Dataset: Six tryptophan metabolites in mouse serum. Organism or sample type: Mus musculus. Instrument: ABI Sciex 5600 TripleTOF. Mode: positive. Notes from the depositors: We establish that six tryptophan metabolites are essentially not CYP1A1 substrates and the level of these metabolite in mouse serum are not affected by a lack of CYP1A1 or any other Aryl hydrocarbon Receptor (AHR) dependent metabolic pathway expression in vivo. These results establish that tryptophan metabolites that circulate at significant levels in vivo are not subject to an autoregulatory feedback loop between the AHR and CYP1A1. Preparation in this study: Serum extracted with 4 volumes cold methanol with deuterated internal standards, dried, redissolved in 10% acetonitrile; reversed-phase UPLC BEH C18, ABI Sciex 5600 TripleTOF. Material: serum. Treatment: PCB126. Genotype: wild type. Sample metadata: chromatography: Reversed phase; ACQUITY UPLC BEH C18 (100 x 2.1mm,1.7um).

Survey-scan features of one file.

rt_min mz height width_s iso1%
14.02 548.3007 2.2e4 7 57
14.02 807.9697 1.8e4 12 89
14.02 539.3156 1.8e4 14 38
14.02 623.4405 1.5e4 14 58
14.02 502.3297 1.4e4 10 28
14.02 531.8272 6.9e3 14 73
14.02 531.3247 6.2e3 21 -
14.02 468.2346 6.0e3 17 -
14.02 412.2109 5.6e3 14 -
14.02 549.8000 5.6e3 14 -
14.02 791.9905 5.5e3 12 -
14.02 547.2991 4.9e3 10 -
14.02 800.4881 3.2e3 12 -
14.06 288.6341 1.0e4 14 45
14.06 279.6464 8.2e3 19 -
14.06 271.6591 5.1e3 19 -
14.06 289.6328 4.8e3 19 -
14.06 551.3121 3.3e3 10 -
14.06 287.1331 2.8e3 17 -
14.10 580.3599 8.4e3 14 43
14.10 562.3498 7.9e3 12 -
14.10 934.5295 5.2e3 21 -
14.10 678.4676 4.5e3 14 -
14.10 580.4129 2.5e3 12 57
14.14 570.3555 3.3e5 10 37
14.14 592.3383 5.1e4 14 -
14.14 528.3085 4.2e4 7 -
14.14 530.3197 1.6e4 10 -
14.14 636.3895 6.0e3 21 33
14.14 778.5364 4.7e3 14 78
14.14 281.2476 2.7e3 14 -
14.14 560.8794 2.3e3 12 -
14.18 508.3400 8.0e4 10 28
14.22 496.3397 2.8e6 10 24
14.22 518.3220 1.9e5 10 33
14.22 478.3294 1.5e4 12 -
14.22 267.6475 1.3e4 7 33
14.22 276.6336 7.9e3 26 -
14.22 650.4030 4.6e3 38 54
14.22 277.6328 3.1e3 14 -
14.22 591.2653 2.5e3 12 -
14.22 536.3913 2.3e3 14 -
14.22 697.4886 2.2e3 17 -
14.26 606.3760 4.4e3 12 -
14.26 966.5153 2.8e3 40 -
14.30 678.4267 2.5e3 26 -
14.30 122.0958 2.2e3 24 -
14.34 546.3546 1.3e6 7 31
14.34 568.3375 1.5e5 10 36
14.34 504.3087 3.7e4 10 28
14.34 301.6419 1.1e4 12 -
14.34 549.3078 4.1e3 19 -
14.34 701.5586 3.2e3 19 57
14.34 441.3328 3.0e3 12 -
14.34 586.3129 2.7e3 12 -
14.38 571.3542 3.1e3 12 -
14.38 540.3241 3.0e3 21 -
14.41 454.2927 8.0e4 10 21
14.45 496.3387 4.9e6 10 33
14.45 991.6722 3.2e6 10 45
14.45 494.7675 4.5e4 7 -
14.45 524.2998 2.5e4 12 -
14.45 478.3286 1.9e4 10 25
14.45 495.7640 1.2e4 7 -
14.45 527.3227 1.1e4 21 -
14.49 522.3551 3.6e5 10 30
14.49 518.3216 2.0e5 14 32
14.49 399.2507 5.3e4 7 -
14.49 599.4405 3.9e4 17 32
14.49 515.3131 1.7e4 10 -
14.49 267.6474 9.5e3 12 36
14.49 507.3246 8.2e3 14 -
14.49 523.3024 6.7e3 19 -
14.49 508.3257 6.5e3 14 -
14.49 280.1705 2.5e3 12 -
14.53 421.2321 1.2e4 10 -
14.53 534.2922 5.2e3 12 -
14.53 537.3065 4.7e3 19 73
14.57 395.2215 1.9e4 10 20
14.57 790.5598 1.4e4 12 47
14.57 257.2473 7.8e3 12 20
14.57 676.4170 6.7e3 10 -
14.57 934.5272 5.8e3 10 -
14.57 701.5582 5.0e3 12 -
14.57 772.5482 4.5e3 24 -
14.57 803.5418 4.1e3 26 -
14.57 580.3628 4.1e3 17 -
14.57 624.3845 3.6e3 14 -
14.57 239.2371 3.0e3 10 -
14.57 534.3580 2.9e3 26 -
14.61 546.3539 5.2e4 10 35
14.61 568.3389 1.8e4 12 -
14.61 780.5549 1.5e4 12 -
14.61 822.5536 3.4e3 10 -
14.61 778.5397 2.7e3 14 -
14.61 704.5088 2.7e3 19 -
14.65 594.3754 3.8e3 21 -
14.69 544.3389 2.3e5 12 29
14.69 480.3093 6.7e4 10 24
14.69 540.3677 2.7e4 14 -
